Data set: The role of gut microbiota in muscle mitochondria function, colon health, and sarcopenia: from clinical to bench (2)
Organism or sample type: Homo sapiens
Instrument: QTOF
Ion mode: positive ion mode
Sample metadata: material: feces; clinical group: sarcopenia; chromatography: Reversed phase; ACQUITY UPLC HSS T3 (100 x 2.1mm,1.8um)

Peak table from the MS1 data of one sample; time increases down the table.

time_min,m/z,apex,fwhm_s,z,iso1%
3.14,235.111,7.4e2,2,-,-
3.14,99.044,7.3e2,37,-,-
3.14,113.060,4.4e2,45,-,-
3.14,87.044,3.8e2,11,-,-
3.14,330.239,7.5e2,4,-,-
3.14,365.173,5.9e2,2,-,-
3.14,188.128,5.4e2,2,-,-
3.14,171.101,4.4e2,12,-,-
3.15,210.110,6.5e2,2,-,-
3.15,111.080,3.3e2,9,-,-
3.15,83.050,2.8e2,3,-,-
3.16,405.286,1.2e3,4,-,-
3.16,159.149,5.1e2,2,-,-
3.16,311.146,4.0e2,23,-,-
3.16,356.184,4.0e2,4,-,-
3.16,407.130,3.4e2,3,-,-
3.16,441.261,2.9e2,2,-,-
3.17,377.145,1.2e3,3,-,-
3.17,244.096,6.4e2,2,-,-
3.17,107.086,3.5e2,16,-,-
3.17,285.129,2.8e2,3,-,-
3.18,225.111,1.1e3,13,-,-
3.18,553.151,5.9e2,19,-,-
3.18,562.211,3.1e2,2,-,-
3.18,159.993,2.7e2,4,-,-
3.19,472.274,6.0e2,2,-,-
3.19,269.137,5.7e2,15,-,-
3.19,477.230,5.5e2,2,-,-
3.19,93.070,4.7e2,28,-,-
3.19,91.055,3.4e2,11,-,-
3.19,155.107,2.5e2,3,-,-
3.19,339.191,8.0e2,7,-,-
3.19,342.169,6.0e2,3,-,-
3.19,215.126,4.6e2,14,-,-
3.19,137.097,3.9e2,12,-,-
3.19,418.170,3.6e2,5,-,-
3.19,325.125,3.5e2,7,-,-
3.19,104.993,2.6e2,4,-,-
3.20,352.175,1.3e3,3,-,-
3.20,374.156,1.3e3,3,-,-
3.20,307.238,8.7e2,3,-,-
3.20,201.196,8.4e2,3,-,-
3.20,381.165,4.6e2,2,-,-
3.20,198.055,3.6e2,2,-,-
3.20,85.064,2.9e2,6,-,-
3.21,216.066,1.3e3,3,-,-
3.21,243.113,8.4e2,4,-,-
3.21,165.090,6.1e2,24,-,-
3.21,282.170,5.2e2,3,-,-
3.21,251.127,4.6e2,24,-,-
3.22,223.094,6.8e2,19,-,-
3.22,321.217,6.6e2,4,-,-
3.22,289.118,4.0e2,2,-,-
3.22,253.143,3.9e2,15,-,-
3.22,307.116,3.6e2,14,-,-
3.22,137.060,3.1e2,10,-,-
3.23,340.259,1.2e3,3,-,-
3.23,285.168,7.4e2,5,-,-
3.23,362.241,7.2e2,3,-,-
3.23,229.069,5.0e2,2,-,-
3.23,288.217,2.5e2,4,-,-
3.24,169.076,1.3e3,5,-,-
3.24,295.153,2.9e2,3,-,-
3.24,349.187,1.5e3,3,-,-
3.24,453.209,6.8e2,2,-,-
3.24,128.107,6.2e2,3,-,-
3.24,144.102,6.0e2,2,-,-
3.24,197.117,3.9e2,9,-,-
3.24,360.212,3.0e2,2,-,-
3.24,169.123,2.7e2,6,-,-
3.24,272.937,2.5e2,6,-,-
3.25,241.098,1.3e3,6,-,-
3.25,173.165,4.9e2,2,-,-
3.25,256.166,3.4e2,3,-,-
3.25,283.111,3.3e2,6,-,-
3.25,562.211,3.2e2,3,-,-
3.25,335.111,3.1e2,2,-,-
3.26,263.053,4.8e2,2,-,-
3.26,221.081,4.2e2,3,-,-
3.26,359.228,3.5e2,2,-,-
3.27,280.191,1.3e3,3,-,-
3.27,333.217,9.2e2,3,-,-
3.27,567.167,5.8e2,14,-,-
3.27,125.025,3.3e2,5,-,-
3.27,283.153,2.8e2,4,-,-
3.28,256.964,1.0e3,60,-,-
3.28,209.117,8.8e2,23,-,-
3.28,227.127,8.4e2,20,-,-
3.28,258.206,8.0e2,2,-,-
3.28,211.133,5.8e2,24,-,-
3.28,316.222,3.8e2,5,-,-
3.28,149.096,3.5e2,11,-,-
3.28,181.122,3.4e2,3,-,-
3.28,281.136,3.0e2,3,-,-
3.28,137.060,2.7e2,2,-,-
3.29,373.244,1.2e3,3,-,-
3.29,167.106,9.9e2,23,-,-
3.29,332.217,5.7e2,4,-,-
3.29,185.116,4.8e2,4,-,-
3.29,137.096,3.3e2,2,-,-
3.34,516.300,7.5e2,3,-,-
3.34,521.255,1.0e3,2,-,-
3.35,110.097,5.5e2,3,-,-
3.35,193.049,5.1e2,5,-,-
3.35,423.125,4.2e2,2,-,-
3.35,254.070,3.8e2,2,-,-
3.36,210.110,1.3e3,3,-,-
3.36,138.092,1.2e3,4,-,-
3.36,249.073,6.0e2,2,-,-
3.36,149.060,4.7e2,3,-,-
3.37,164.071,1.3e3,3,-,-
3.37,393.151,1.1e3,3,-,-
3.37,246.074,9.1e2,3,-,-
3.37,224.092,7.4e2,4,-,-
3.37,250.181,6.3e2,4,-,-
3.37,252.159,5.0e2,4,-,-
3.37,359.229,3.7e2,2,-,-
3.38,209.081,9.7e2,4,-,-
3.38,279.170,9.0e2,4,-,-
3.38,347.124,6.8e2,2,-,-
3.38,332.217,3.4e2,2,-,-
3.38,191.070,2.6e2,3,-,-
3.39,497.235,5.6e2,3,-,-
3.39,146.060,3.6e2,3,-,-
3.39,169.077,2.5e2,5,-,-
3.39,194.154,5.2e2,3,-,-
3.39,393.115,4.6e2,3,-,-
3.39,253.146,3.7e2,5,-,-
3.40,119.050,4.2e2,5,-,-
3.40,316.223,3.9e2,6,-,-
3.41,207.065,7.8e2,4,-,-
3.41,135.081,6.8e2,3,-,-
3.41,337.068,5.0e2,2,-,-
3.41,171.092,4.9e2,2,-,-
3.41,392.218,4.6e2,3,-,-
3.41,269.137,4.5e2,28,-,-
3.41,91.055,3.1e2,4,-,-
3.42,391.099,5.9e2,3,-,-
3.42,338.206,4.2e2,5,-,-
3.42,84.081,3.2e2,9,-,-
3.43,419.217,4.4e2,2,-,-
3.43,374.228,3.0e2,3,-,-
3.43,213.044,2.9e2,2,-,-
3.44,309.131,3.4e2,16,-,-
3.44,183.093,1.3e3,4,-,-
3.44,344.254,6.5e2,15,-,-
3.45,254.136,9.1e2,3,-,-
3.45,232.154,8.4e2,2,-,-
3.45,214.144,6.0e2,2,-,-
3.46,249.133,4.2e2,2,-,-
3.46,379.258,3.3e2,2,-,-
3.46,127.075,2.7e2,3,-,-
3.47,565.282,1.2e3,3,-,-
3.47,577.346,6.6e2,3,-,-
3.47,208.170,5.4e2,3,-,-
3.48,184.097,4.8e2,3,-,-
3.49,109.065,1.0e3,5,-,-
3.49,249.073,9.7e2,3,-,-
3.49,191.070,6.4e2,2,-,-
3.49,243.120,2.3e2,4,-,-
3.50,546.258,7.1e2,3,-,-
3.50,185.115,5.3e2,9,-,-
3.51,352.212,6.5e2,6,-,-
3.51,393.114,6.3e2,2,-,-
3.51,335.233,5.0e2,3,-,-
3.51,495.295,4.8e2,6,-,-
3.52,193.049,1.2e3,3,-,-
3.52,350.243,5.8e2,4,-,-
3.52,95.049,5.7e2,37,-,-
3.52,541.261,5.3e2,2,-,-
3.52,287.233,4.6e2,3,-,-
3.53,191.107,1.2e3,3,-,-
3.53,181.123,1.1e3,4,-,-
3.53,265.069,9.9e2,3,-,-
3.53,170.118,9.6e2,3,-,-
3.53,165.054,8.4e2,4,-,-
3.53,210.111,8.2e2,3,-,-
3.53,245.186,6.2e2,7,-,-
3.53,283.093,6.0e2,3,-,-
3.53,79.055,4.9e2,29,-,-
3.53,137.060,3.3e2,4,-,-
3.54,153.054,1.0e3,3,-,-
3.54,163.112,8.0e2,3,-,-
3.54,207.100,5.9e2,41,-,-
3.54,561.353,3.8e2,2,-,-
3.54,91.055,4.1e2,6,-,-
3.54,321.131,3.0e2,14,-,-
3.55,287.114,1.1e3,2,-,-
3.55,93.070,4.4e2,42,-,-
3.56,251.126,1.2e3,5,-,-
3.56,193.122,1.2e3,3,-,-
3.56,361.204,1.0e3,11,1,31
3.56,323.158,9.3e2,2,-,-
3.56,135.117,8.5e2,3,-,-
3.56,345.142,5.5e2,2,-,-
3.56,239.089,5.1e2,5,-,-
3.56,311.103,4.1e2,2,-,-
3.56,147.117,3.8e2,2,-,-
3.56,133.102,3.6e2,6,-,-
3.56,181.085,3.5e2,3,-,-
3.57,275.130,1.0e3,3,-,-
3.57,195.138,6.1e2,4,-,-
3.57,153.091,5.4e2,19,-,-
3.57,107.086,3.8e2,5,-,-
3.57,107.049,3.3e2,6,-,-
3.58,281.136,8.6e2,37,-,-
3.59,609.308,1.2e3,3,-,-
3.59,123.081,4.0e2,7,-,-
3.59,283.114,4.0e2,20,-,-
3.59,213.149,3.9e2,3,-,-
3.59,109.101,3.1e2,4,-,-
3.59,195.101,3.1e2,13,-,-
3.59,205.122,2.8e2,6,-,-
3.59,282.170,9.2e2,3,-,-
3.59,271.152,5.9e2,5,-,-
3.59,303.083,5.9e2,3,-,-
3.59,219.065,5.8e2,4,-,-
3.59,278.175,4.7e2,2,-,-
3.59,270.097,4.4e2,2,-,-
3.59,83.050,3.7e2,7,-,-
3.60,235.060,8.4e2,3,-,-
3.60,125.025,4.7e2,11,-,-
3.60,275.053,3.9e2,2,-,-
3.61,111.044,6.8e2,7,-,-
3.61,453.342,4.8e2,2,-,-
3.61,267.168,4.7e2,2,-,-
3.61,141.091,3.7e2,19,-,-
3.61,97.065,3.2e2,5,-,-
3.61,337.163,3.1e2,7,-,-
3.62,294.206,7.9e2,3,-,-
3.62,416.155,5.4e2,5,-,-
3.62,342.201,5.3e2,3,-,-
3.62,71.049,3.4e2,7,-,-
3.63,87.044,7.4e2,25,-,-
3.63,585.287,5.0e2,2,-,-
3.63,421.110,4.5e2,4,-,-
3.63,227.155,4.5e2,3,-,-
3.64,241.105,6.1e2,12,-,-
3.64,284.164,6.1e2,3,-,-
3.64,208.098,2.6e2,2,-,-
3.65,237.076,5.7e2,3,-,-
3.66,401.207,4.5e2,8,-,-
3.66,209.080,4.4e2,6,-,-
3.66,272.112,4.4e2,2,-,-
3.66,266.175,3.5e2,3,-,-
3.67,182.081,1.4e3,4,-,-
3.67,375.249,7.7e2,4,-,-
3.67,164.071,7.5e2,5,-,-
3.67,277.068,5.3e2,2,-,-
3.67,356.185,4.9e2,2,-,-
3.67,140.107,4.6e2,4,-,-
3.67,280.190,3.7e2,7,-,-
3.67,104.993,2.2e2,6,-,-
3.68,345.141,1.0e3,3,-,-
3.68,323.159,8.8e2,3,-,-
3.68,210.110,1.3e3,5,-,-
3.69,653.333,1.2e3,3,-,-
3.69,211.133,1.0e3,5,-,-
3.69,373.269,5.2e2,2,-,-
3.69,378.237,4.1e2,2,-,-
3.69,133.102,3.8e2,5,-,-
3.70,374.227,4.0e2,3,-,-
3.71,225.111,1.0e3,8,-,-
3.71,179.107,8.4e2,7,-,-
3.71,126.091,7.1e2,4,-,-
3.71,165.091,6.3e2,33,-,-
3.71,363.138,4.7e2,2,-,-
3.71,253.105,3.7e2,25,-,-
3.71,243.122,3.7e2,2,-,-
3.71,208.095,3.4e2,2,-,-
3.72,110.097,1.4e3,5,-,-
3.72,171.120,8.9e2,5,-,-
3.72,83.086,4.5e2,5,-,-
3.72,297.131,3.6e2,11,-,-
3.73,561.352,1.3e3,3,1,36
3.73,270.180,3.7e2,2,-,-
3.73,245.186,3.6e2,3,-,-
3.73,629.314,3.1e2,2,-,-
3.73,70.981,2.6e2,7,-,-
3.74,99.044,6.9e2,56,-,-
3.74,175.028,4.1e2,35,-,-
3.75,279.120,9.2e2,29,-,-
3.75,357.119,6.0e2,2,-,-
3.75,127.076,3.9e2,23,-,-
3.75,94.041,3.5e2,7,-,-
3.76,337.174,7.6e2,4,-,-
3.76,81.070,7.4e2,55,-,-
3.76,223.094,6.0e2,28,-,-
3.76,205.122,3.9e2,31,-,-
3.76,285.130,3.2e2,12,-,-
3.76,159.991,2.7e2,5,-,-
3.77,100.077,2.6e2,7,-,-
3.78,239.126,8.4e2,50,-,-
3.78,697.359,9.2e2,3,-,-
3.78,464.225,5.2e2,4,-,-
3.78,85.065,4.1e2,28,-,-
3.78,309.131,4.1e2,13,-,-
3.79,251.175,1.5e3,3,-,-
3.79,194.116,8.9e2,10,-,-
3.79,266.137,8.9e2,4,-,-
3.79,418.233,7.8e2,4,-,-
3.79,183.101,7.7e2,20,-,-
3.80,226.144,1.4e3,4,-,-
3.80,249.110,1.1e3,4,-,-
3.80,323.185,3.8e2,43,-,-
3.80,149.096,3.7e2,5,-,-
3.80,199.133,3.2e2,9,-,-
3.80,355.183,3.0e2,3,-,-
3.80,163.112,2.5e2,3,-,-
3.81,167.106,1.2e3,12,-,-
3.81,227.128,1.2e3,4,-,-
3.81,225.148,6.0e2,51,-,-
3.81,67.054,4.9e2,15,-,-
3.81,303.100,4.4e2,2,-,-
3.81,123.081,3.8e2,35,-,-
3.81,191.107,3.1e2,9,-,-
3.82,310.162,6.6e2,3,-,-
3.82,288.180,4.8e2,3,-,-
3.82,130.159,3.4e2,31,-,-
3.82,111.080,2.9e2,5,-,-
3.83,657.365,1.1e3,2,-,-
3.83,279.163,4.3e2,9,-,-
3.83,378.237,3.7e2,4,-,-
3.83,148.076,1.1e3,3,-,-
3.83,208.097,5.9e2,2,-,-
3.83,230.079,5.6e2,2,-,-
3.83,236.183,2.6e2,7,-,-
3.84,372.274,9.2e2,3,-,-
3.84,133.102,5.2e2,5,-,-
3.84,81.033,3.5e2,28,-,-
3.84,107.049,3.0e2,10,-,-
3.85,197.117,7.2e2,35,-,-
3.85,337.169,5.3e2,7,-,-
3.85,183.138,4.0e2,19,-,-
3.86,113.060,5.3e2,57,-,-
3.86,151.112,4.1e2,19,-,-
3.86,512.285,3.3e2,3,-,-
3.86,365.193,2.5e2,4,-,-
3.87,119.085,1.4e3,3,-,-
3.87,203.143,1.3e3,2,-,-
3.87,159.116,1.2e3,3,-,-
3.87,249.149,1.1e3,2,-,-
3.87,221.116,8.7e2,36,-,-
3.87,115.075,8.6e2,3,-,-
3.87,237.109,8.3e2,27,-,-
3.87,221.153,7.6e2,3,-,-
3.87,741.385,7.2e2,3,-,-
3.87,267.158,7.1e2,4,-,-
3.87,352.212,4.8e2,3,-,-
3.87,253.104,4.2e2,5,-,-
3.87,339.181,4.2e2,16,-,-
3.87,297.131,3.8e2,21,-,-
3.87,309.205,3.6e2,4,-,-
3.87,255.121,3.3e2,2,-,-
3.87,335.147,3.2e2,3,-,-
3.88,291.125,1.2e3,3,-,-
3.88,736.430,1.2e3,3,-,-
3.88,241.145,1.0e3,8,-,-
3.88,172.134,8.6e2,11,-,-
3.88,155.107,8.6e2,15,-,-
3.88,350.233,7.4e2,7,-,-
3.88,263.126,5.8e2,35,-,-
3.88,111.044,4.8e2,9,-,-
3.88,91.055,4.1e2,37,-,-
3.88,298.237,4.0e2,3,-,-
3.88,163.112,3.6e2,4,-,-
3.88,269.142,1.2e3,3,-,-
3.88,421.306,9.3e2,3,-,-
3.88,109.101,8.3e2,15,-,-
3.88,125.096,4.2e2,17,-,-
3.88,134.060,4.1e2,2,-,-
3.90,283.153,4.7e2,46,-,-
3.90,222.185,4.5e2,2,-,-
3.90,273.064,4.3e2,2,-,-
3.90,107.086,4.1e2,18,-,-
3.90,323.146,3.5e2,18,-,-
3.90,83.050,3.0e2,3,-,-
3.90,84.080,2.8e2,3,-,-
3.90,121.101,2.7e2,4,-,-
3.91,701.390,5.9e2,2,-,-
3.91,442.242,5.0e2,11,-,-
3.91,307.164,4.8e2,3,-,-
3.91,259.201,3.9e2,6,-,-
3.92,367.115,4.0e2,3,-,-
3.93,361.173,1.2e3,4,-,-
3.93,430.233,8.2e2,7,-,-
3.93,100.076,5.6e2,4,-,-
3.93,329.243,7.2e2,3,-,-
3.93,424.232,3.4e2,4,-,-
3.94,251.173,1.4e3,3,-,-
3.94,404.170,1.3e3,4,1,26
3.94,197.081,4.8e2,3,-,-
3.94,145.134,4.6e2,2,-,-
3.95,780.455,7.9e2,2,-,-
3.95,369.202,7.2e2,3,-,-
3.95,391.184,6.6e2,3,-,-
3.95,520.793,4.4e2,4,-,-
3.95,663.358,4.3e2,3,-,-
3.95,785.410,4.3e2,2,-,-
3.95,240.124,4.2e2,4,-,-
